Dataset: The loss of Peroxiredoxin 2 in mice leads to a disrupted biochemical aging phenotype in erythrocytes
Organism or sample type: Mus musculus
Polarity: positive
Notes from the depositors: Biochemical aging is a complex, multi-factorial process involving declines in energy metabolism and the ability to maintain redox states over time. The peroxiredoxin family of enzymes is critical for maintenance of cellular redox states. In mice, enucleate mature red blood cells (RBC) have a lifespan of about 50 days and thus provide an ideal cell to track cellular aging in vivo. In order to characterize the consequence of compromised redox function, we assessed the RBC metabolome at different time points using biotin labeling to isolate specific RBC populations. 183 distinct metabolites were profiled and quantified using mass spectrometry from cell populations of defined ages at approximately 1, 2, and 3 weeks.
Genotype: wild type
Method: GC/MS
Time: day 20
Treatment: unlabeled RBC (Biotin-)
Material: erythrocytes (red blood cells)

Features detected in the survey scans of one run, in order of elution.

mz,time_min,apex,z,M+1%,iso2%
114.1,7.32,7.8e4,-,-,-
192.3,7.33,6.0e4,-,-,-
133.1,7.33,6.7e4,-,-,-
146.7,7.34,1.4e5,-,-,-
191.1,7.35,9.7e4,-,-,-
77.0,7.35,1.6e5,-,-,-
149.1,7.38,7.8e4,-,-,-
66.0,7.38,6.4e4,-,-,-
243.3,7.38,8.2e4,-,-,-
244.2,7.39,1.7e5,1,24,21
206.4,7.39,1.0e5,-,-,-
132.8,7.39,7.2e4,-,-,-
146.3,7.39,6.5e4,-,-,-
72.2,7.40,1.4e5,-,-,-
191.1,7.40,1.1e5,-,-,-
124.3,7.40,1.6e5,-,-,-
56.1,7.41,2.5e5,1,11,22
96.1,7.41,1.7e5,-,-,-
110.0,7.41,1.4e5,-,-,-
69.0,7.41,1.3e5,-,-,-
70.1,7.41,1.1e5,-,-,-
68.1,7.41,9.7e4,-,-,-
123.3,7.41,9.2e4,-,-,-
82.1,7.41,8.7e4,-,-,-
55.1,7.41,8.2e4,-,-,-
97.1,7.41,8.0e4,-,-,-
54.2,7.41,6.3e4,-,-,-
74.1,7.42,9.6e4,-,-,-
131.2,7.42,7.5e4,-,-,-
281.3,7.43,7.8e4,-,-,-
145.9,7.44,7.0e4,-,-,-
120.1,7.45,7.3e4,-,-,-
66.1,7.46,6.5e4,-,-,-
133.0,7.48,8.5e4,-,-,-
72.4,7.48,1.3e5,-,-,-
281.1,7.52,8.2e4,-,-,-
146.4,7.53,1.5e5,-,-,-
74.2,7.54,9.4e4,-,-,-
205.8,7.54,8.3e4,-,-,-
209.2,7.54,8.1e4,-,-,-
193.2,7.54,6.7e4,-,-,-
71.3,7.58,5.9e4,-,-,-
146.0,7.60,6.0e4,-,-,-
149.0,7.63,8.0e4,1,17,-
209.2,7.65,9.5e4,-,-,-
148.1,7.65,8.6e4,-,-,-
96.1,7.65,8.7e4,-,-,-
188.3,7.66,7.7e4,-,-,-
174.3,7.66,6.3e4,-,-,-
146.2,7.66,1.8e5,-,-,-
208.9,7.66,7.8e4,-,-,-
187.9,7.66,7.3e4,-,-,-
173.9,7.66,6.7e4,-,-,-
206.7,7.67,2.7e5,-,-,-
70.1,7.67,9.8e4,-,-,-
280.6,7.67,6.6e4,-,-,-
230.2,7.67,2.2e5,-,-,-
281.1,7.67,1.1e5,-,-,-
163.0,7.70,1.8e5,-,-,-
76.0,7.70,8.6e4,-,-,-
146.7,7.70,2.1e5,-,-,-
327.0,7.70,9.3e4,-,-,-
221.2,7.70,7.6e4,-,-,-
209.2,7.72,1.1e5,-,-,-
71.2,7.74,2.4e5,-,-,-
69.0,7.74,1.0e5,-,-,-
70.1,7.74,6.3e4,-,-,-
74.1,7.75,1.7e5,-,-,-
58.1,7.75,9.5e4,-,-,-
160.2,7.75,8.8e4,-,-,-
206.2,7.75,7.4e4,-,-,-
146.3,7.75,7.1e4,-,-,-
327.0,7.75,2.7e5,1,22,14
282.1,7.75,1.8e5,-,-,-
415.0,7.75,1.3e5,-,-,-
399.1,7.75,8.5e4,-,-,-
283.2,7.75,8.3e4,-,-,-
416.2,7.75,6.8e4,-,-,-
342.1,7.75,6.2e4,-,-,-
191.1,7.76,1.3e5,-,-,-
341.2,7.76,8.3e4,-,-,-
59.0,7.76,7.3e4,-,-,-
221.1,7.76,7.1e4,-,-,-
400.2,7.76,6.8e4,-,-,-
146.8,7.77,2.2e5,-,-,-
72.5,7.77,1.7e5,-,-,-
96.4,7.79,6.5e4,-,-,-
206.6,7.80,1.4e5,-,-,-
193.2,7.81,7.9e4,-,-,-
58.1,7.81,7.5e4,-,-,-
131.2,7.81,6.4e4,-,-,-
150.0,7.81,1.0e5,-,-,-
251.2,7.81,6.9e4,-,-,-
265.2,7.82,8.2e4,-,-,-
69.1,7.82,9.6e4,-,-,-
117.0,7.82,8.3e4,-,-,-
70.2,7.82,6.0e4,-,-,-
78.1,7.83,3.0e5,-,-,-
104.1,7.83,1.7e5,-,-,-
55.1,7.83,1.6e5,-,-,-
56.1,7.83,1.4e5,-,-,-
149.2,7.83,1.4e5,-,-,-
103.1,7.83,1.3e5,-,-,-
79.1,7.83,1.3e5,-,-,-
189.2,7.83,1.2e5,-,-,-
89.0,7.83,1.1e5,-,-,-
280.2,7.83,1.1e5,-,-,-
308.1,7.83,8.9e4,-,-,-
115.1,7.83,8.6e4,-,-,-
51.1,7.83,8.5e4,-,-,-
84.1,7.83,7.0e4,-,-,-
267.1,7.83,6.9e4,-,-,-
106.2,7.83,6.1e4,-,-,-
63.1,7.83,6.0e4,-,-,-
65.1,7.83,2.7e5,-,-,-
285.1,7.83,1.2e5,-,-,-
119.1,7.83,1.2e5,-,-,-
134.2,7.83,8.8e4,-,-,-
168.3,7.83,7.4e4,-,-,-
188.3,7.83,6.3e4,-,-,-
170.2,7.86,2.7e5,1,19,-
96.1,7.86,7.9e4,-,-,-
131.2,7.87,7.7e4,-,-,-
206.5,7.88,1.1e5,-,-,-
76.2,7.88,1.0e5,-,-,-
217.2,7.88,7.2e4,-,-,-
134.1,7.88,7.0e4,-,-,-
221.1,7.88,6.5e4,-,-,-
133.1,7.88,2.9e5,-,-,-
189.3,7.88,2.3e5,-,-,-
55.2,7.88,1.1e5,-,-,-
190.2,7.88,1.0e5,-,-,-
245.0,7.88,9.4e4,-,-,-
101.1,7.88,8.8e4,-,-,-
175.3,7.88,7.3e4,-,-,-
265.1,7.88,7.0e4,-,-,-
188.3,7.88,6.7e4,-,-,-
59.2,7.88,6.6e4,-,-,-
145.3,7.88,6.3e4,-,-,-
72.0,7.89,1.1e5,-,-,-
76.4,7.89,1.1e5,-,-,-
132.9,7.92,7.9e4,-,-,-
281.1,7.93,9.3e4,-,-,-
146.6,7.97,1.7e5,-,-,-
96.0,7.97,7.1e4,-,-,-
209.0,7.97,6.5e4,-,-,-
206.2,8.00,1.2e5,-,-,-
208.0,8.00,1.2e5,-,-,-
191.2,8.01,6.8e4,-,-,-
146.6,8.02,1.2e5,-,-,-
66.1,8.02,7.0e4,-,-,-
191.2,8.04,7.5e4,-,-,-
209.1,8.06,8.9e4,-,-,-
103.0,8.07,8.6e4,-,-,-
180.1,8.07,2.9e5,1,11,-
76.1,8.07,1.8e5,-,-,-
208.1,8.07,1.8e5,-,-,-
192.3,8.07,1.6e5,-,-,-
104.1,8.07,1.3e5,-,-,-
193.1,8.07,1.0e5,-,-,-
177.6,8.07,1.0e5,-,-,-
131.2,8.07,8.2e4,-,-,-
100.1,8.07,8.1e4,-,-,-
145.0,8.07,8.0e4,-,-,-
145.9,8.07,7.1e4,-,-,-
59.3,8.07,7.0e4,-,-,-
193.9,8.08,2.5e5,-,-,-
59.0,8.08,1.4e5,-,-,-
133.1,8.08,1.3e5,-,-,-
78.0,8.08,1.0e5,-,-,-
58.1,8.08,8.4e4,-,-,-
91.1,8.08,7.0e4,-,-,-
298.2,8.08,6.7e4,-,-,-
132.0,8.08,6.5e4,-,-,-
117.2,8.08,6.1e4,-,-,-
75.4,8.09,1.5e5,-,-,-
205.3,8.09,9.0e4,-,-,-
281.2,8.09,1.0e5,-,-,-
202.2,8.11,2.2e5,-,-,-
203.1,8.11,1.0e5,-,-,-
306.0,8.11,8.7e4,-,-,-
129.9,8.11,7.6e4,-,-,-
230.7,8.12,2.6e5,-,-,-
188.2,8.12,2.1e5,1,21,22
117.1,8.12,2.1e5,-,-,-
216.3,8.12,1.4e5,-,-,-
219.2,8.12,1.4e5,-,-,-
59.1,8.12,1.1e5,-,-,-
131.1,8.12,9.4e4,-,-,-
306.3,8.12,9.3e4,-,-,-
191.1,8.12,8.8e4,-,-,-
142.1,8.12,8.6e4,-,-,-
145.7,8.12,8.1e4,-,-,-
204.1,8.12,8.0e4,-,-,-
101.0,8.12,7.4e4,-,-,-
70.0,8.12,6.6e4,-,-,-
57.3,8.12,6.3e4,-,-,-
220.2,8.12,6.1e4,-,-,-
231.3,8.12,2.9e5,-,-,-
133.1,8.12,1.8e5,-,-,-
96.1,8.12,8.0e4,-,-,-
217.3,8.12,6.1e4,-,-,-
69.0,8.13,9.2e4,-,-,-
128.0,8.13,7.7e4,-,-,-
149.0,8.14,8.2e4,-,-,-
55.1,8.14,6.5e4,-,-,-
229.8,8.15,2.3e5,-,-,-
154.9,8.15,2.1e5,-,-,-
148.1,8.15,1.6e5,-,-,-
58.2,8.15,1.3e5,-,-,-
131.2,8.15,1.1e5,-,-,-
72.0,8.15,1.7e5,-,-,-
59.1,8.15,1.2e5,-,-,-
133.1,8.15,1.1e5,-,-,-
130.8,8.15,9.4e4,-,-,-
145.9,8.15,8.0e4,-,-,-
229.0,8.15,7.1e4,-,-,-
66.6,8.15,6.9e4,-,-,-
228.2,8.15,6.5e4,-,-,-
57.0,8.15,6.5e4,-,-,-
83.2,8.16,6.7e4,-,-,-
140.1,8.16,9.5e4,-,-,-
132.6,8.17,6.1e4,-,-,-
133.0,8.20,1.0e5,-,-,-
72.3,8.20,8.8e4,-,-,-
95.7,8.20,7.0e4,-,-,-
149.2,8.21,6.9e4,-,-,-
314.2,8.22,9.2e4,-,-,-
281.2,8.24,1.2e5,-,-,-
205.9,8.25,6.0e4,-,-,-
188.1,8.26,6.2e4,-,-,-
74.7,8.27,1.1e5,-,-,-
133.1,8.28,9.6e4,-,-,-
193.1,8.28,6.1e4,-,-,-
221.2,8.29,1.1e5,1,26,-
263.0,8.29,1.3e5,-,-,-
206.2,8.29,9.0e4,-,-,-
74.0,8.29,7.9e4,-,-,-
146.3,8.29,6.7e4,-,-,-
145.5,8.29,6.2e4,-,-,-
263.2,8.30,1.6e5,1,18,17
76.0,8.30,8.7e4,-,-,-
72.0,8.30,6.8e4,-,-,-
74.4,8.31,8.7e4,-,-,-
133.1,8.32,9.5e4,-,-,-
281.0,8.36,1.1e5,1,32,-
191.0,8.38,1.0e5,-,-,-
143.1,8.39,1.5e5,-,-,-
100.1,8.39,1.2e5,-,-,-
171.0,8.39,9.8e4,-,-,-
329.3,8.39,8.8e4,-,-,-
114.3,8.39,7.2e4,-,-,-
314.2,8.39,6.8e4,-,-,-
148.2,8.39,8.4e4,-,-,-
171.2,8.39,7.4e4,-,-,-
59.1,8.39,5.9e4,-,-,-
74.1,8.40,8.6e4,-,-,-
205.3,8.40,6.9e4,-,-,-
192.1,8.40,6.1e4,-,-,-
146.1,8.41,6.1e4,-,-,-
69.0,8.41,7.1e4,-,-,-
148.3,8.42,9.8e4,-,-,-
191.2,8.45,9.5e4,-,-,-
132.7,8.45,7.1e4,-,-,-
209.2,8.45,8.2e4,-,-,-
95.8,8.46,7.8e4,-,-,-
299.2,8.47,6.2e4,-,-,-
146.8,8.47,1.9e5,-,-,-
260.0,8.48,1.0e5,-,-,-
96.1,8.48,6.4e4,-,-,-
281.1,8.48,1.2e5,-,-,-
72.2,8.48,8.5e4,-,-,-
154.2,8.49,7.9e4,-,-,-
76.0,8.49,1.0e5,-,-,-
149.2,8.51,7.2e4,-,-,-
77.1,8.51,1.6e5,-,-,-
299.3,8.52,1.0e5,-,-,-
100.1,8.53,9.1e4,-,-,-
59.2,8.53,7.0e4,-,-,-
115.2,8.53,8.9e4,-,-,-
133.2,8.56,6.0e4,-,-,-
74.2,8.57,8.3e4,-,-,-
115.1,8.57,6.0e4,-,-,-
192.1,8.57,7.7e4,-,-,-
58.2,8.57,6.1e4,-,-,-
299.2,8.61,6.1e4,-,-,-
149.1,8.63,6.7e4,-,-,-
221.2,8.63,6.1e4,-,-,-
146.2,8.65,7.1e4,-,-,-
206.3,8.65,7.7e4,-,-,-
193.2,8.66,6.4e4,-,-,-
74.2,8.66,7.3e4,-,-,-
149.1,8.66,7.2e4,-,-,-
299.3,8.67,1.1e5,-,-,-
369.2,8.67,8.6e4,1,34,-
299.0,8.68,6.4e4,-,-,-
69.0,8.68,7.8e4,-,-,-
211.1,8.70,1.4e5,1,25,27
96.0,8.70,1.0e5,-,-,-
281.2,8.71,1.2e5,-,-,-
206.3,8.71,1.2e5,-,-,-
193.2,8.74,8.1e4,-,-,-
72.3,8.79,2.2e5,-,-,-
115.1,8.79,1.4e5,-,-,-
191.1,8.79,1.1e5,-,-,-
131.0,8.79,7.6e4,-,-,-
148.2,8.80,1.6e5,-,-,-
141.1,8.80,1.5e5,-,-,-
100.2,8.80,1.5e5,-,-,-
216.2,8.80,1.3e5,-,-,-
69.3,8.80,1.3e5,-,-,-
162.1,8.80,1.2e5,1,20,-
102.1,8.80,1.1e5,-,-,-
209.1,8.80,1.0e5,-,-,-
218.1,8.80,9.0e4,-,-,-
204.2,8.80,7.6e4,-,-,-
130.2,8.80,6.7e4,-,-,-
243.3,8.80,6.1e4,-,-,-
217.2,8.80,6.0e4,-,-,-
146.4,8.80,1.3e5,-,-,-
221.3,8.81,6.6e4,-,-,-
145.2,8.82,1.0e5,-,-,-
59.1,8.82,8.4e4,-,-,-
126.9,8.82,6.6e4,-,-,-
229.3,8.82,6.5e4,-,-,-
230.2,8.82,2.6e5,-,-,-
149.1,8.82,2.4e5,1,14,8
56.1,8.82,1.8e5,-,-,-
84.1,8.82,1.7e5,-,-,-
129.0,8.82,1.7e5,-,-,-
133.0,8.82,1.5e5,-,-,-
77.0,8.82,1.4e5,-,-,-
218.2,8.82,1.4e5,-,-,-
348.3,8.82,1.3e5,-,-,-
231.2,8.82,1.0e5,-,-,-
244.4,8.82,9.4e4,-,-,-
190.7,8.82,8.8e4,-,-,-
140.1,8.82,8.7e4,-,-,-
113.0,8.82,8.0e4,-,-,-
132.0,8.82,6.8e4,-,-,-
114.2,8.82,6.5e4,-,-,-
131.0,8.83,1.2e5,-,-,-
355.0,8.83,7.0e4,1,40,-
99.6,8.83,6.7e4,-,-,-
77.3,8.84,1.0e5,-,-,-
205.9,8.85,6.4e4,-,-,-
188.2,8.87,9.4e4,-,-,-
216.2,8.88,6.8e4,-,-,-
77.3,8.89,7.0e4,-,-,-
65.9,8.90,7.3e4,-,-,-
221.0,8.91,1.8e5,1,23,25
146.7,8.91,1.6e5,-,-,-
401.1,8.91,1.2e5,1,32,28
282.0,8.91,9.9e4,-,-,-
72.2,8.91,9.7e4,-,-,-
267.1,8.91,7.2e4,1,29,18
149.1,8.91,6.5e4,-,-,-
355.2,8.91,2.1e5,1,31,21
221.3,8.91,1.9e5,1,21,23
281.1,8.91,1.6e5,-,-,-
146.2,8.92,6.3e4,-,-,-
148.4,8.95,7.0e4,-,-,-
148.1,8.96,1.0e5,-,-,-
133.1,8.97,7.6e4,-,-,-
69.1,8.97,7.0e4,-,-,-
282.3,9.00,6.0e4,-,-,-
74.5,9.01,9.7e4,-,-,-
76.3,9.01,5.9e4,-,-,-
96.1,9.02,7.0e4,-,-,-
132.8,9.03,6.7e4,-,-,-
96.0,9.06,6.4e4,-,-,-
117.1,9.07,8.2e4,-,-,-
211.2,9.08,6.0e4,-,-,-
72.3,9.09,1.3e5,-,-,-
299.1,9.09,1.1e5,1,30,-
283.2,9.09,6.3e4,-,-,-
281.2,9.11,1.2e5,-,-,-
206.0,9.11,6.4e4,-,-,-
148.1,9.11,7.6e4,-,-,-
191.1,9.15,7.3e4,-,-,-
133.1,9.15,9.4e4,1,17,-
116.2,9.15,8.8e4,-,-,-
132.1,9.15,6.7e4,-,-,-
96.1,9.16,8.9e4,-,-,-
69.1,9.16,7.2e4,-,-,-
115.8,9.16,6.5e4,-,-,-
282.2,9.17,6.3e4,-,-,-
132.4,9.17,6.1e4,-,-,-
76.6,9.18,7.4e4,-,-,-
74.1,9.23,9.0e4,-,-,-
217.0,9.24,6.4e4,-,-,-
146.3,9.24,9.6e4,-,-,-
95.8,9.25,8.0e4,-,-,-
72.4,9.25,7.0e4,-,-,-
209.1,9.25,8.4e4,-,-,-
73.8,9.27,6.0e4,-,-,-
90.2,9.29,2.4e5,-,-,-
57.1,9.29,2.3e5,-,-,-
77.0,9.29,1.9e5,-,-,-
119.0,9.29,1.1e5,-,-,-
